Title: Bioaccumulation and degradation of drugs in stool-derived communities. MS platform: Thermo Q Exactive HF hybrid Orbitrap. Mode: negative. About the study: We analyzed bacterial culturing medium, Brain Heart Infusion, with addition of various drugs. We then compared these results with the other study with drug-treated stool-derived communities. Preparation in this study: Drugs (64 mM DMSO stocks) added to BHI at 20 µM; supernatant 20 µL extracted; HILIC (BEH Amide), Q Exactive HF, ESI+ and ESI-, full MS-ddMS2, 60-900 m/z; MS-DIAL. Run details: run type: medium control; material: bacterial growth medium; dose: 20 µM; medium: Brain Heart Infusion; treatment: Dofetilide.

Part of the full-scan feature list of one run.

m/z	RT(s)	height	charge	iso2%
137.035	177	1.3e5	-	-
373.209	178	1.5e6	1	-
179.056	178	1.5e6	1	-
292.115	178	7.8e5	-	-
239.115	178	6.2e5	-	-
280.104	178	5.9e5	-	-
190.072	178	5.9e5	-	-
325.162	178	5.8e5	-	-
289.115	178	5.4e5	-	-
153.148	178	4.9e5	-	-
358.210	178	4.8e5	-	-
460.242	178	4.4e5	-	-
472.205	178	4.4e5	-	-
505.179	178	4.4e5	-	-
372.225	178	3.7e5	-	-
423.163	178	3.7e5	-	-
376.101	178	3.7e5	-	-
387.152	178	3.7e5	-	-
61.987	178	3.5e5	-	-
305.018	178	3.4e5	-	-
391.147	178	3.1e5	-	-
367.136	178	3.1e5	-	-
402.235	178	2.5e5	-	-
379.136	178	2.4e5	-	-
459.258	178	2.0e5	-	-
375.152	178	1.9e5	-	-
429.247	178	1.6e5	-	-
473.273	178	1.5e5	-	-
386.241	178	1.5e5	-	-
498.232	178	1.5e5	-	-
135.029	178	1.5e5	-	-
204.051	178	1.4e5	-	-
432.247	178	1.4e5	-	-
243.062	178	1.1e6	1	-
211.083	178	1.1e6	-	-
215.067	178	1.1e6	-	-
171.041	178	9.6e5	-	-
287.173	178	9.2e5	-	-
116.928	178	7.9e5	-	-
68.995	178	7.6e5	-	-
388.147	178	7.6e5	-	-
290.099	178	6.9e5	-	-
162.040	178	6.1e5	-	-
189.051	178	5.5e5	-	-
406.220	178	5.4e5	-	-
100.933	178	5.1e5	-	-
359.194	178	5.1e5	-	-
115.920	178	4.8e5	-	-
361.137	178	4.7e5	-	-
382.173	178	4.1e5	-	-
516.279	178	3.8e5	-	-
331.126	178	3.7e5	-	-
248.089	178	3.4e5	-	-
485.201	178	3.0e5	-	-
326.147	178	2.9e5	-	-
276.084	178	2.9e5	-	-
146.095	178	2.9e5	-	-
388.220	178	2.5e5	-	-
340.163	178	2.5e5	-	-
420.235	178	2.3e5	-	-
296.136	178	2.1e5	-	-
357.104	178	2.1e5	-	-
416.215	178	1.8e5	-	-
432.174	178	1.8e5	-	-
439.195	178	1.7e5	-	-
378.152	178	1.6e5	-	-
349.137	178	1.6e5	-	-
367.174	178	1.5e5	-	-
408.198	178	1.3e5	-	-
283.105	179	1.4e6	1	-
244.141	179	1.4e6	-	-
460.224	179	6.7e5	1	-
337.125	179	5.7e5	-	-
320.110	179	5.7e5	-	-
492.294	179	4.3e5	1	-
497.102	179	4.2e5	-	-
245.089	179	3.8e5	-	-
147.029	179	3.3e5	-	-
395.131	179	2.7e5	-	-
317.183	179	2.6e5	-	-
444.174	179	2.6e5	-	-
390.116	179	2.5e5	-	-
318.094	179	2.5e5	-	-
814.794	179	2.1e5	2	-
403.147	179	2.0e5	-	-
479.200	179	1.9e5	-	-
419.143	179	1.4e5	-	-
491.164	179	1.1e6	1	-
282.121	179	1.1e6	1	-
348.105	179	7.8e5	1	-
316.115	179	3.1e5	-	-
365.120	179	3.1e5	-	-
191.008	179	2.6e5	-	-
306.094	179	1.5e5	-	-
293.049	179	1.4e5	-	-
314.055	179	1.4e5	-	-
418.158	179	1.4e5	-	-
245.125	179	9.2e5	-	-
229.046	179	3.9e5	-	-
519.158	179	3.7e5	1	-
532.238	179	3.0e5	-	-
242.078	179	3.0e5	-	-
312.131	179	2.3e5	-	-
171.006	179	1.3e5	-	-
294.083	180	1.2e6	1	-
274.152	180	6.3e5	-	-
224.068	180	4.2e5	-	-
87.008	180	4.0e5	-	-
462.185	180	3.6e5	-	-
191.009	180	3.0e5	-	-
681.178	180	2.5e5	-	-
490.179	180	2.2e5	-	-
520.750	180	1.7e5	2	-
540.172	180	1.4e5	-	-
201.051	180	5.4e5	-	-
317.147	180	4.5e5	1	-
345.178	180	4.2e5	1	-
404.142	180	3.7e5	-	-
374.132	180	3.5e5	-	-
217.119	180	3.0e5	-	-
304.526	180	2.9e5	-	-
660.809	180	2.5e5	2	-
414.284	180	1.7e5	-	-
224.023	180	1.6e5	-	-
704.239	180	1.6e5	-	-
453.076	180	1.5e5	-	-
336.042	180	1.4e5	-	-
538.706	180	1.4e5	-	-
302.147	181	8.5e5	-	-
230.126	181	7.0e5	-	-
268.105	181	3.6e5	-	-
521.739	181	2.9e5	2	-
361.045	181	2.4e5	-	-
161.093	181	2.4e5	-	-
610.060	181	1.9e5	-	-
359.169	181	1.7e5	-	-
191.032	181	1.4e5	-	-
335.157	181	6.6e5	1	-
269.089	181	5.7e5	1	-
324.529	181	4.9e5	2	-
652.344	181	2.5e5	1	-
303.167	181	2.3e5	-	-
386.278	181	2.1e5	-	-
513.124	181	1.6e5	-	-
228.062	181	1.6e5	-	-
487.211	181	1.4e5	2	-
549.217	182	1.5e6	1	5
301.163	182	6.0e5	-	-
273.157	182	5.6e5	1	-
260.137	182	5.5e5	1	-
203.103	182	3.7e5	1	-
569.684	182	1.6e5	2	-
620.217	182	1.5e5	-	-
190.972	182	7.1e5	-	-
288.132	182	4.6e5	-	-
395.241	182	4.5e5	1	-
589.280	182	3.5e5	2	-
184.001	182	2.5e5	-	-
333.178	182	1.7e5	-	-
616.295	182	1.6e5	-	-
259.141	182	8.4e5	1	6
402.200	182	8.1e5	1	-
333.059	182	6.6e5	1	-
191.070	182	6.1e5	-	-
361.173	182	3.8e5	1	-
287.147	182	2.4e5	-	-
405.127	182	1.5e5	-	-
289.152	182	1.4e5	-	-
854.777	182	1.3e5	2	-
621.201	183	6.3e5	1	-
515.320	183	4.1e5	1	-
389.168	183	2.7e5	-	-
360.189	183	2.0e5	-	-
606.075	183	2.0e5	-	-
307.151	183	1.4e6	1	-
549.181	183	4.7e5	1	-
388.184	183	3.1e5	-	-
324.037	183	2.4e5	2	-
492.159	183	2.4e5	-	-
564.180	183	1.8e5	1	-
347.157	184	4.8e5	-	-
578.689	184	4.4e5	2	-
375.152	184	1.8e5	-	-
338.067	184	1.7e5	-	-
113.936	184	7.5e5	-	-
344.040	184	2.7e5	2	-
191.064	184	2.7e5	-	-
210.904	184	1.1e6	-	-
195.859	184	2.0e5	-	-
79.956	184	2.0e5	-	-
191.035	184	1.3e5	-	-
196.923	185	1.2e6	-	-
158.978	185	1.0e6	1	13
89.024	185	4.3e5	-	-
97.959	185	4.2e5	-	-
288.987	185	4.0e5	-	-
196.931	185	2.8e5	-	-
216.909	185	2.8e5	-	-
196.885	185	2.7e5	-	-
195.926	185	1.8e5	-	-
164.934	185	1.3e5	-	-
282.157	185	6.1e5	1	-
191.029	185	3.3e5	-	-
356.990	185	2.9e5	-	-
469.545	185	1.6e5	-	-
174.937	185	1.5e5	-	-
259.022	186	6.5e5	-	-
421.076	186	4.2e5	1	-
301.199	186	3.4e5	1	-
458.030	186	1.9e5	-	-
350.103	186	5.6e5	1	-
273.193	186	4.2e5	1	-
618.673	186	2.8e5	2	-
457.539	187	2.7e5	-	-
530.295	187	1.9e5	1	-
112.936	188	6.7e5	-	-
477.541	188	2.5e5	2	-
457.047	188	1.5e5	-	-
96.969	188	1.4e6	-	-
477.050	189	3.4e5	1	-
111.008	189	1.5e6	-	-
191.011	189	2.6e5	-	-
133.013	189	6.7e5	-	-
497.053	189	2.1e5	2	-
96.969	190	1.5e6	-	-
87.008	190	3.4e5	-	-
496.562	190	1.4e5	1	-
191.035	190	1.3e5	-	-
190.974	191	4.1e5	-	-
191.009	191	2.7e5	-	-
61.987	191	2.6e5	-	-
111.008	191	1.4e6	-	-
96.969	191	1.4e6	-	-
190.970	191	7.0e5	1	-
146.938	192	7.0e5	-	-
191.070	192	5.3e5	-	-
111.008	192	1.3e6	-	-
118.050	192	5.9e5	-	-
96.969	193	1.4e6	-	-
187.941	193	2.5e5	-	-
134.046	193	2.3e5	-	-
118.050	194	6.3e5	-	-
61.987	194	4.7e5	-	-
117.019	194	3.6e5	1	-
232.931	194	1.4e5	-	-
231.932	194	1.3e6	-	-
293.049	194	1.4e5	-	-
191.011	195	1.8e5	-	-
118.050	195	5.1e5	-	-
116.928	197	9.1e5	-	-
124.040	197	2.2e5	-	-
242.944	197	1.5e5	-	-
190.972	198	3.3e5	1	-
116.928	198	9.2e5	-	-
191.065	199	2.5e5	-	-
116.928	200	1.0e6	-	-
111.008	201	6.1e5	-	-
289.937	201	1.8e5	-	-
191.068	201	3.2e5	-	-
180.973	201	3.0e5	-	-
116.928	203	1.2e6	-	-
190.971	203	2.9e5	-	-
96.969	203	1.2e6	-	-
117.018	203	3.5e5	-	-
121.029	203	3.0e5	-	-
116.928	204	1.3e6	-	-
191.069	204	2.6e5	-	-
61.987	205	6.4e5	-	-
112.962	205	1.6e5	-	-
259.008	206	1.3e5	-	-
111.008	206	5.0e5	-	-
68.995	208	9.8e5	-	-
111.008	208	3.8e5	-	-
89.024	209	5.0e5	-	-
273.942	209	1.6e5	-	-
96.969	210	1.2e6	-	-
112.962	210	1.9e5	-	-
190.969	210	1.8e5	-	-
196.894	211	2.8e5	-	-
191.067	212	1.7e5	-	-
144.923	213	6.9e5	-	-
171.910	213	3.4e5	-	-
115.920	213	1.3e6	-	-
173.926	213	4.3e5	-	-
118.050	214	5.0e5	-	-
96.969	214	1.1e6	-	-
100.933	214	1.3e6	-	-
144.923	215	7.7e5	-	-
111.008	215	2.6e5	-	-
118.923	216	1.8e5	-	-
100.933	217	1.2e6	-	-
118.050	217	5.1e5	-	-
61.987	218	8.7e5	-	-
164.956	218	3.2e5	-	-
111.008	218	2.2e5	-	-
299.919	218	2.3e5	-	-
114.933	219	1.6e5	-	-
96.969	220	1.0e6	-	-
96.969	222	1.0e6	-	-
111.008	222	1.9e5	-	-
118.050	223	5.0e5	-	-
146.965	223	7.4e5	-	-
197.963	223	6.0e5	-	-
129.975	224	1.7e5	-	-
68.995	225	7.8e5	-	-
112.962	225	1.9e5	-	-
134.046	225	1.5e5	-	-
96.969	226	9.9e5	-	-
100.933	226	1.1e6	-	-
112.964	227	1.4e5	-	-
100.933	227	1.1e6	-	-
